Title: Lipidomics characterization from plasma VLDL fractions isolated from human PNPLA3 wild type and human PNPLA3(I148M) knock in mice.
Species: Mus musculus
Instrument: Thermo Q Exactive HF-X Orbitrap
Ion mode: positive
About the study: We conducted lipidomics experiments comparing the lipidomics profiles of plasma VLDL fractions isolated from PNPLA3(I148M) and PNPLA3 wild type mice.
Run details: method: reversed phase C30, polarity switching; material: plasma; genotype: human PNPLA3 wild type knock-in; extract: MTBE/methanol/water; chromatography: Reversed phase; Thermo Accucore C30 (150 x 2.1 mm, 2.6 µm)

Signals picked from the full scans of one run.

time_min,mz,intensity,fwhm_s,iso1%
1.19,318.1911,2.2e5,11,-
1.19,368.2642,2.1e5,9,-
1.19,302.1959,2.0e5,13,-
1.19,286.2375,1.8e5,14,-
1.19,260.1856,1.8e5,13,-
1.19,221.1750,1.7e5,10,-
1.19,297.1310,1.7e5,10,-
1.19,204.1748,1.7e5,18,-
1.19,373.2197,1.6e5,9,-
1.19,238.2012,1.6e5,13,-
1.19,283.1888,1.5e5,18,-
1.19,297.1674,1.5e5,14,-
1.19,294.1911,1.4e5,10,-
1.19,213.0757,1.4e5,7,-
1.19,291.1567,1.3e5,14,-
1.19,207.1380,1.3e5,12,-
1.19,279.1805,1.3e5,8,-
1.19,351.1777,1.2e5,11,-
1.19,341.1572,1.2e5,10,-
1.19,576.2344,1.2e5,5,-
1.19,228.1384,1.2e5,9,-
1.19,304.2119,1.1e5,14,-
1.19,367.1725,1.1e5,9,-
1.19,292.2118,1.1e5,11,-
1.19,291.1436,1.1e5,4,-
1.19,335.1829,1.0e5,12,-
1.21,321.1661,3.3e5,10,-
1.21,209.1536,2.7e5,13,-
1.21,309.1307,2.1e5,14,-
1.21,256.1907,2.1e5,25,-
1.21,308.2066,2.1e5,11,-
1.21,267.1574,2.0e5,14,-
1.21,306.2902,2.0e5,12,-
1.21,337.1970,2.0e5,11,-
1.21,309.1671,1.9e5,15,-
1.21,304.1754,1.8e5,12,-
1.21,293.1722,1.8e5,16,-
1.21,292.1756,1.7e5,12,-
1.21,265.2012,1.7e5,10,-
1.21,260.1493,1.6e5,14,-
1.21,277.1775,1.6e5,18,-
1.21,213.1483,1.6e5,11,-
1.21,290.1961,1.4e5,14,-
1.21,299.1468,1.4e5,12,-
1.21,338.2171,1.3e5,14,-
1.21,308.1704,1.3e5,9,-
1.21,280.0967,1.3e5,10,-
1.21,237.1480,1.3e5,13,-
1.21,221.1494,1.2e5,11,-
1.21,466.1756,1.2e5,9,-
1.21,363.2855,1.1e5,9,-
1.21,309.2038,1.0e5,24,-
1.21,210.1278,1.0e5,5,-
1.22,280.2119,2.8e5,16,-
1.22,279.2172,2.7e5,10,-
1.22,227.1643,1.8e5,13,-
1.22,263.1620,1.8e5,14,-
1.22,281.1730,1.7e5,15,-
1.22,311.1834,1.7e5,24,-
1.22,251.1636,1.6e5,14,-
1.22,239.1641,1.6e5,11,-
1.22,228.2323,1.6e5,8,-
1.22,256.0460,1.5e5,7,-
1.22,240.0689,1.4e5,8,-
1.22,284.1855,1.3e5,13,-
1.22,314.1809,1.1e5,18,-
1.22,300.2167,1.1e5,18,-
1.22,235.1650,1.1e5,9,-
1.22,385.1833,1.0e5,8,-
1.22,301.1985,9.9e4,8,-
1.24,257.1723,2.5e5,15,-
1.24,258.2064,2.2e5,15,-
1.24,223.1693,2.0e5,12,-
1.24,296.2430,1.8e5,8,-
1.24,256.1542,1.8e5,14,-
1.24,293.1087,1.5e5,5,-
1.24,307.1881,1.5e5,23,-
1.24,211.1691,1.4e5,15,-
1.24,220.1698,1.4e5,13,-
1.24,318.2275,1.1e5,15,-
1.24,353.1935,1.1e5,15,-
1.24,270.2064,1.0e5,15,-
1.24,306.1910,1.0e5,14,-
1.24,297.2039,1.0e5,29,-
1.24,288.1957,1.0e5,13,-
1.25,244.2270,2.5e5,13,-
1.25,235.1905,1.9e5,10,-
1.25,418.2436,1.9e5,12,-
1.25,288.2170,1.8e5,12,-
1.25,253.1790,1.6e5,13,-
1.25,324.2379,1.4e5,15,-
1.26,423.1989,3.4e5,10,-
1.26,265.1782,1.1e5,18,-
1.28,272.2220,1.7e5,17,-
1.28,241.1796,1.7e5,14,-
1.28,354.2271,1.0e5,9,-
1.30,211.1098,1.3e5,7,-
1.31,295.1536,4.5e5,10,-
1.31,312.1801,2.3e5,11,-
1.31,255.1953,1.9e5,17,-
